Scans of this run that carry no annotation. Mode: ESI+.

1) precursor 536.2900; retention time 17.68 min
• 195.0223 0.08
• 281.1757 0.16
• 300.9485 0.09
• 336.6770 0.06
• 343.7191 0.06
• 441.7457 0.06
• 444.0812 1.00
• 517.0671 0.12
• 518.0969 0.07
• 521.3464 0.07

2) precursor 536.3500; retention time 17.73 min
• 220.9991 0.10
• 251.1446 0.08
• 253.9420 0.19
• 269.0804 0.09
• 276.8596 0.09
• 417.3619 0.07
• 444.0803 1.00
• 457.1045 0.07
• 517.3344 0.10
• 521.3816 0.08

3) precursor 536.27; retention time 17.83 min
• 234.8442 0.13
• 346.3796 0.06
• 358.3600 0.05
• 397.1485 0.09
• 399.2017 0.05
• 410.7016 0.05
• 444.1277 1.00
• 454.1250 0.06
• 479.0176 0.12
• 516.6897 0.05

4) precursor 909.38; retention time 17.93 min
• 550.5002 0.08
• 555.1656 0.29
• 598.9830 0.07
• 612.2312 0.16
• 614.2957 0.10
• 631.0720 1.00
• 631.9980 0.24
• 844.9641 0.06
• 847.2386 0.11
• 891.0665 0.12

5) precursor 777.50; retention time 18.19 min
• 497.2553 0.41
• 498.2315 1.00
• 499.1531 0.99
• 521.2234 0.12

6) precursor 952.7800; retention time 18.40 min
• 307.7241 0.04
• 398.3749 0.24
• 399.4344 0.04
• 416.7674 0.04
• 506.7693 1.00
• 507.8147 0.82
• 508.8091 0.16
• 951.2534 0.04

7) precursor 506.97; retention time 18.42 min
• 307.8220 0.17
• 357.8705 0.04
• 397.4648 0.06
• 398.4147 1.00
• 415.7943 0.12

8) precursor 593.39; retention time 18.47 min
• 533.2126 1.00
• 534.2440 0.11

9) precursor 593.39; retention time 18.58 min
• 533.1647 1.00
• 534.1826 0.30
• 575.3307 0.04

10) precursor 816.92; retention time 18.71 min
• 254.9726 0.05
• 437.4047 0.05
• 438.8469 1.00
• 439.9052 0.68
• 529.2747 0.06
• 538.2266 0.04
• 612.1173 0.06
• 709.7336 0.06
• 798.9701 0.08
• 799.9846 0.12

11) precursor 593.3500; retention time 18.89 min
• 533.1429 1.00
• 534.1841 0.11

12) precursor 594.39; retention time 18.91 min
• 402.1250 0.04
• 474.0853 0.03
• 533.4911 0.11
• 534.1766 1.00
• 535.2124 0.13
• 550.0945 0.03
• 562.0598 0.04

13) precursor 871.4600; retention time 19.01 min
• 533.1449 0.30
• 591.5194 0.04
• 592.1958 0.14
• 593.1262 1.00
• 594.1854 0.11

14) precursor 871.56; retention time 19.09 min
• 533.1821 0.40
• 534.1250 0.09
• 591.4634 0.04
• 592.1912 0.14
• 593.1262 1.00
• 594.1152 0.21

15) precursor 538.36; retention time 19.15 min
• 326.1640 0.05
• 346.1462 0.04
• 347.3074 0.05
• 359.4143 0.05
• 400.2844 0.08
• 443.7476 0.13
• 444.4751 0.08
• 445.1357 1.00
• 446.1008 0.29
• 522.3113 0.05

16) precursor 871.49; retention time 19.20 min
• 533.1926 0.43
• 534.2717 0.05
• 592.1591 0.18
• 593.1534 1.00
• 594.1467 0.16

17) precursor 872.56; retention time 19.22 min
• 533.1687 0.30
• 534.2131 0.16
• 592.1282 0.14
• 593.2134 1.00
• 594.2001 0.42

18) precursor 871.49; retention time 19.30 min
• 519.2255 0.03
• 533.1741 0.41
• 534.2024 0.03
• 592.1980 0.17
• 593.1743 1.00
• 594.2043 0.08

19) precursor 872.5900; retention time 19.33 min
• 533.2239 0.26
• 534.2157 0.12
• 592.2257 0.08
• 593.1565 1.00
• 594.1687 0.31

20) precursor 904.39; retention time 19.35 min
• 537.2004 0.16
• 538.2072 0.05
• 581.0571 0.05
• 607.0782 0.13
• 608.1013 0.09
• 625.0806 1.00
• 626.0852 0.21
• 867.0609 0.05
• 885.2770 0.88
• 886.3370 0.31

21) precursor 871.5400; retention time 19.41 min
• 533.2241 0.38
• 534.2119 0.07
• 592.2373 0.17
• 593.1881 1.00
• 594.1873 0.16

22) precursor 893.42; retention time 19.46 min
• 538.3137 0.03
• 539.1536 1.00
• 539.9945 0.05
• 582.6294 0.04
• 613.1093 0.03
• 613.9761 0.10
• 614.9109 0.64

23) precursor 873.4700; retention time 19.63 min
• 533.2856 0.20
• 534.2419 0.31
• 535.2163 0.07
• 593.2355 0.69
• 594.2051 1.00
• 595.2052 0.25

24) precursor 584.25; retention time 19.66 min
• 185.0925 0.27
• 313.2775 0.15
• 333.0145 0.21
• 338.9955 0.11
• 351.1681 0.10
• 386.0018 0.14
• 425.3679 0.11
• 492.0129 1.00
• 565.2251 0.19
• 567.0585 0.21

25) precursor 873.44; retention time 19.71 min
• 533.2089 0.17
• 534.2050 0.32
• 535.2659 0.06
• 592.2280 0.06
• 593.2256 0.63
• 594.1604 1.00
• 595.1506 0.21

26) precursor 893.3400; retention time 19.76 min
• 539.1873 1.00
• 569.9901 0.05
• 582.6675 0.05
• 614.0474 0.18
• 614.9832 0.36

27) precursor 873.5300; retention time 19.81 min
• 533.2634 0.16
• 534.2200 0.29
• 535.2490 0.06
• 592.2817 0.07
• 593.2065 0.58
• 594.2067 1.00
• 595.1974 0.19

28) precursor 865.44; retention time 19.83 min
• 533.1443 0.55
• 592.0364 0.12
• 593.1218 1.00

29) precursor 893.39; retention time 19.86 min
• 539.1995 1.00
• 613.5259 0.04
• 614.1306 0.13
• 614.9866 0.58
• 874.1320 0.03

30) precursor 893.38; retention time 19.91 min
• 539.1721 1.00
• 582.0505 0.08
• 613.9189 0.15
• 614.9336 0.67

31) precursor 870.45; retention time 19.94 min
• 533.2104 0.42
• 591.3015 0.03
• 592.1343 0.16
• 593.1216 1.00

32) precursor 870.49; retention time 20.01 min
• 519.1804 0.04
• 533.1775 0.48
• 592.1720 0.20
• 593.1687 1.00

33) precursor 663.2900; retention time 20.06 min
• 494.8796 0.11
• 550.9795 0.45
• 590.1506 0.03
• 606.3735 0.04
• 607.0211 1.00

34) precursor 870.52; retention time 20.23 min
• 519.2537 0.04
• 533.1633 0.46
• 592.0806 0.21
• 593.1208 1.00

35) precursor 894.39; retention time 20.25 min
• 539.1764 1.00
• 540.2063 0.37
• 582.6046 0.08
• 614.0868 0.16
• 614.9630 1.00
• 616.0134 0.23

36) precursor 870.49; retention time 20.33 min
• 519.2485 0.04
• 520.0677 0.05
• 533.1848 0.49
• 548.0709 0.06
• 561.1870 0.03
• 591.2742 0.05
• 592.1987 0.20
• 593.1501 1.00

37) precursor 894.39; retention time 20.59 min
• 539.2246 1.00
• 540.2085 0.31
• 582.6462 0.07
• 614.0266 0.17
• 614.9580 0.76
• 615.9570 0.24

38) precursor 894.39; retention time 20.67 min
• 539.2102 1.00
• 540.2200 0.26
• 582.6284 0.09
• 614.0071 0.18
• 614.9861 0.83
• 616.0170 0.18

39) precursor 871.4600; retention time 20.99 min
• 533.2009 0.44
• 534.2155 0.04
• 592.1343 0.19
• 593.1709 1.00
• 594.1797 0.09

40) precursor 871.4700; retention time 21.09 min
• 533.1711 0.42
• 534.1648 0.05
• 592.1936 0.17
• 593.1449 1.00
• 594.1439 0.11

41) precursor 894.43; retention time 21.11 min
• 539.1875 1.00
• 540.1836 0.25
• 582.6665 0.06
• 614.0474 0.16
• 614.9944 0.74
• 616.0164 0.20

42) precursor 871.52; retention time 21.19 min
• 533.2098 0.40
• 534.2316 0.05
• 592.2014 0.17
• 593.1523 1.00
• 594.2151 0.12

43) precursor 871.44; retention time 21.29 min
• 533.1716 0.45
• 534.2271 0.04
• 592.1907 0.18
• 593.1293 1.00
• 594.1895 0.10

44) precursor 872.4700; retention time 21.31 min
• 533.2300 0.26
• 534.2268 0.12
• 592.1123 0.07
• 593.1646 1.00
• 594.2014 0.29

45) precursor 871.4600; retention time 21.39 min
• 533.1902 0.42
• 534.1814 0.05
• 592.1716 0.16
• 593.1598 1.00
• 594.1503 0.13

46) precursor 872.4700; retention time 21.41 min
• 533.2245 0.32
• 534.2562 0.10
• 592.2241 0.13
• 593.1865 1.00
• 594.1869 0.31

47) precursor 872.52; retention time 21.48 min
• 533.1943 0.32
• 534.2074 0.11
• 592.1967 0.11
• 593.1755 1.00
• 594.1960 0.32

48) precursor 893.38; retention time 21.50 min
• 539.2000 1.00
• 570.0681 0.04
• 582.8218 0.04
• 614.0211 0.12
• 614.9456 0.59

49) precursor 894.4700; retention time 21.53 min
• 539.1832 1.00
• 540.1881 0.29
• 582.7563 0.05
• 613.9846 0.16
• 614.9541 0.93
• 615.9479 0.23

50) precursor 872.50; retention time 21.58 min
• 533.2222 0.31
• 534.2319 0.10
• 592.2227 0.15
• 593.1504 1.00
• 594.1477 0.32

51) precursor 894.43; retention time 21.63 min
• 539.2358 0.92
• 540.1826 0.27
• 582.7646 0.05
• 613.9742 0.14
• 614.9309 1.00
• 616.0167 0.24

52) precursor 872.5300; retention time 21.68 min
• 533.2029 0.33
• 534.2146 0.11
• 592.1544 0.09
• 593.1738 1.00
• 594.1655 0.31

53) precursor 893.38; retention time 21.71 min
• 539.1801 1.00
• 614.0300 0.12
• 614.9401 0.57

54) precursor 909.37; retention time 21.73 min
• 537.1832 0.09
• 587.0667 0.11
• 612.9370 0.18
• 631.0219 1.00
• 631.9734 0.17

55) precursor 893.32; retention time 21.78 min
• 539.1462 1.00
• 614.0029 0.14
• 614.9661 0.49

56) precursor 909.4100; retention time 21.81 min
• 537.2234 0.08
• 587.1395 0.11
• 612.9895 0.21
• 614.0983 0.03
• 630.9921 1.00
• 632.0120 0.16

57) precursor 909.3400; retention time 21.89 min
• 537.2382 0.11
• 587.0912 0.06
• 613.0187 0.16
• 631.0181 1.00
• 632.0730 0.12

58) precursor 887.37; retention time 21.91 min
• 531.2029 0.07
• 591.0659 1.00
• 607.1340 0.09
• 608.1215 0.06
• 609.1455 0.46
• 869.0288 0.43

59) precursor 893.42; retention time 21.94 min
• 539.1536 1.00
• 540.2117 0.05
• 570.0984 0.06
• 614.0200 0.11
• 614.9716 0.64
• 615.9036 0.06
• 861.2056 0.04

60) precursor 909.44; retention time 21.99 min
• 537.3064 0.04
• 555.1332 0.05
• 587.2378 0.07
• 612.9514 0.17
• 631.0065 1.00
• 632.0311 0.13

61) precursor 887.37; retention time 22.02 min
• 591.0370 1.00
• 607.0945 0.12
• 608.1637 0.05
• 609.0874 0.47
• 869.1752 0.42

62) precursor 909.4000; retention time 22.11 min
• 537.4622 0.07
• 555.1462 0.09
• 587.0475 0.13
• 613.1018 0.15
• 630.1680 0.09
• 631.0269 1.00
• 632.0276 0.17
• 909.3938 0.08

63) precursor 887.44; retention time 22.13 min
• 559.2124 0.04
• 591.0442 1.00
• 607.0037 0.05
• 608.3923 0.10
• 609.1587 0.41
• 610.2538 0.04
• 868.4237 0.04
• 869.1775 0.38
• 887.4436 0.07

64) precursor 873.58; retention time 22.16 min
• 533.2383 0.15
• 534.1123 0.22
• 592.1737 0.04
• 593.0592 0.46
• 594.1194 1.00
• 595.2166 0.29

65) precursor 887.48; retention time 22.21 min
• 531.2036 0.10
• 591.0315 1.00
• 606.6592 0.06
• 607.3816 0.12
• 608.1963 0.13
• 609.1841 0.70
• 869.1722 0.40

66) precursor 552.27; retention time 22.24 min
• 197.0439 0.08
• 302.8850 0.05
• 304.0726 0.05
• 372.0889 0.05
• 374.2316 0.05
• 429.1284 0.11
• 460.0464 1.00
• 534.5986 0.05
• 535.2676 0.05
• 537.3857 0.12

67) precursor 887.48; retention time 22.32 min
• 531.1000 0.07
• 591.0632 1.00
• 607.0823 0.14
• 607.9019 0.11
• 609.1313 0.93
• 610.1926 0.07
• 869.1112 0.38
• 870.1169 0.03

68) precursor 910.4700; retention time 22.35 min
• 550.8225 0.04
• 588.1306 0.03
• 612.9635 0.11
• 614.1687 0.07
• 630.9902 1.00
• 632.0737 0.38
• 632.9683 0.04

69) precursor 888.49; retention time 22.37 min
• 531.2192 0.04
• 590.9932 0.86
• 592.0354 0.24
• 607.9583 0.07
• 609.1648 1.00
• 610.1038 0.36
• 828.3932 0.05
• 829.7068 0.04
• 869.0961 0.29
• 870.1552 0.23

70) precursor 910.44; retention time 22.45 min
• 537.2822 0.04
• 587.8630 0.04
• 612.8591 0.11
• 614.0531 0.07
• 631.0435 1.00
• 631.9906 0.41
• 633.1719 0.05

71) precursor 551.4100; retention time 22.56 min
• 255.0071 0.09
• 320.9941 0.06
• 347.1857 0.10
• 412.3060 0.10
• 439.2702 0.05
• 443.2375 0.09
• 458.0800 1.00
• 459.0292 0.47
• 535.1296 0.07
• 536.2163 0.06

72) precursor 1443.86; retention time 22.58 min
• 892.0803 1.00
• 1089.2576 0.17
• 1222.0786 0.20
• 1247.4431 0.31
• 1249.6724 0.77
• 1322.4529 0.40
• 1443.8762 0.29

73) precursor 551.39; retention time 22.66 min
• 202.9999 0.07
• 255.1060 0.16
• 266.9977 0.08
• 360.9144 0.07
• 413.2604 0.07
• 442.8951 0.07
• 458.1197 1.00
• 459.0796 0.48
• 535.2217 0.13
• 536.0244 0.09

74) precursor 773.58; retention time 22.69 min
• 497.2193 1.00
• 498.2307 0.06
• 517.2258 0.18

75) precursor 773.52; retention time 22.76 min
• 497.2001 1.00
• 498.1154 0.06
• 517.1765 0.28

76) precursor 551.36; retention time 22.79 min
• 202.8820 0.07
• 255.0767 0.10
• 330.9233 0.07
• 347.2427 0.10
• 352.0821 0.06
• 399.1517 0.07
• 442.9933 0.09
• 458.0922 1.00
• 459.1286 0.40
• 535.2301 0.10

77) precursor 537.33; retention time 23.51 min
• 326.0977 0.07
• 346.1451 0.03
• 398.2493 0.03
• 399.0457 0.05
• 400.1280 0.06
• 444.1344 1.00
• 445.1584 0.27
• 521.3193 0.12

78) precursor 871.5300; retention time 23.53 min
• 533.1458 0.26
• 534.1248 0.09
• 592.1097 0.17
• 593.1385 1.00
• 594.1597 0.32
• 595.2083 0.03

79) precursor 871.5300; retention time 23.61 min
• 533.1823 0.40
• 534.2253 0.10
• 592.1010 0.12
• 593.1401 1.00
• 594.1521 0.25

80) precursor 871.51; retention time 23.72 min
• 533.1616 0.36
• 534.1741 0.11
• 592.0873 0.10
• 593.1246 1.00
• 594.1808 0.30

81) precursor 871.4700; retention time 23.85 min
• 533.2161 0.35
• 534.3274 0.05
• 591.9886 0.05
• 593.0803 1.00
• 594.1755 0.38

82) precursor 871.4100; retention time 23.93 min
• 533.1906 0.27
• 561.9481 0.05
• 592.0165 0.07
• 593.0796 1.00
• 666.7793 0.09
• 667.6666 0.08
• 835.0215 0.05

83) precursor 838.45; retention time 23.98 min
• 498.3777 0.23
• 566.4877 1.00
• 634.4111 0.61
• 702.4412 0.84
• 770.3502 0.28

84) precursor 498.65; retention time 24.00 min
• 333.2557 0.96
• 380.8002 0.56
• 470.2122 1.00

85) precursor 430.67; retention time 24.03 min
• 225.9992 0.53
• 294.9061 0.18
• 361.3075 1.00
• 382.8802 0.50

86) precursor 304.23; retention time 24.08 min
• 91.0424 0.34
• 212.1207 1.00
• 213.1995 0.04

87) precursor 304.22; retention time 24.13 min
• 91.0720 0.20
• 212.1086 1.00

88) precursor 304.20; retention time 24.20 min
• 91.0573 0.22
• 212.0789 1.00

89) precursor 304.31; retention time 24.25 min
• 90.9965 0.25
• 212.1044 1.00
• 213.1202 0.20

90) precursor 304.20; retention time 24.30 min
• 90.9295 0.11
• 212.0928 1.00

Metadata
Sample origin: Microcystis aeruginosa
Instrument: LCQ Classic
Study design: Metabolic profiles of Microcystis aeruginosa strains that produce or do not produce microcystin were compared. Runs are labelled MT, NT and WT with three replicates each, measured in duplicate injections.
Study: Microcystis aeruginosa
Tags: proteomics
